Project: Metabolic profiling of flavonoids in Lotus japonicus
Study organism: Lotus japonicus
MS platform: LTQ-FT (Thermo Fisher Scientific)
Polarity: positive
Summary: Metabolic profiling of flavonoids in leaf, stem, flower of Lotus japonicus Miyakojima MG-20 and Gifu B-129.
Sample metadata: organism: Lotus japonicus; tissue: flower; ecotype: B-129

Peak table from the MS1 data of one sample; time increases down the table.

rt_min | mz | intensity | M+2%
13.55 | 818.9812 | 2.0e4 | -
13.55 | 812.9900 | 1.7e4 | -
13.56 | 540.6112 | 3.0e4 | -
13.57 | 376.0379 | 6.1e4 | -
13.58 | 249.2059 | 2.3e4 | -
13.59 | 349.9928 | 3.5e4 | -
13.63 | 249.2058 | 2.4e4 | -
13.67 | 1124.6216 | 1.1e5 | -
13.69 | 380.0312 | 8.9e4 | -
13.69 | 279.1537 | 2.6e4 | -
13.70 | 362.0857 | 4.0e4 | -
13.71 | 376.0379 | 4.6e4 | -
13.72 | 381.0814 | 4.4e4 | -
13.77 | 249.2058 | 1.8e4 | -
13.80 | 279.1548 | 2.7e4 | -
13.80 | 474.2179 | 2.7e4 | -
13.81 | 365.1051 | 3.8e4 | -
13.81 | 474.2085 | 2.3e4 | -
13.82 | 380.3005 | 5.1e4 | -
13.82 | 338.2535 | 1.6e4 | -
13.83 | 1232.7893 | 6.0e4 | 34
13.85 | 778.2970 | 3.8e4 | -
13.89 | 291.0860 | 2.8e4 | -
13.90 | 249.2058 | 2.0e4 | -
13.95 | 270.1539 | 8.1e4 | -
13.97 | 249.2058 | 2.2e4 | -
14.01 | 780.3126 | 1.7e4 | -
14.03 | 485.1479 | 1.7e4 | -
14.04 | 314.0909 | 4.6e4 | -
14.05 | 627.1576 | 1.1e5 | -
14.05 | 377.0412 | 3.3e4 | -
14.05 | 381.0760 | 2.8e4 | -
14.05 | 379.0383 | 1.9e4 | -
14.05 | 627.1745 | 8.3e4 | -
14.05 | 649.2183 | 3.2e4 | -
14.05 | 638.1964 | 2.8e4 | -
14.07 | 249.2059 | 2.4e4 | -
14.08 | 687.1740 | 1.9e4 | -
14.10 | 666.2447 | 4.7e4 | -
14.10 | 671.2000 | 3.6e4 | -
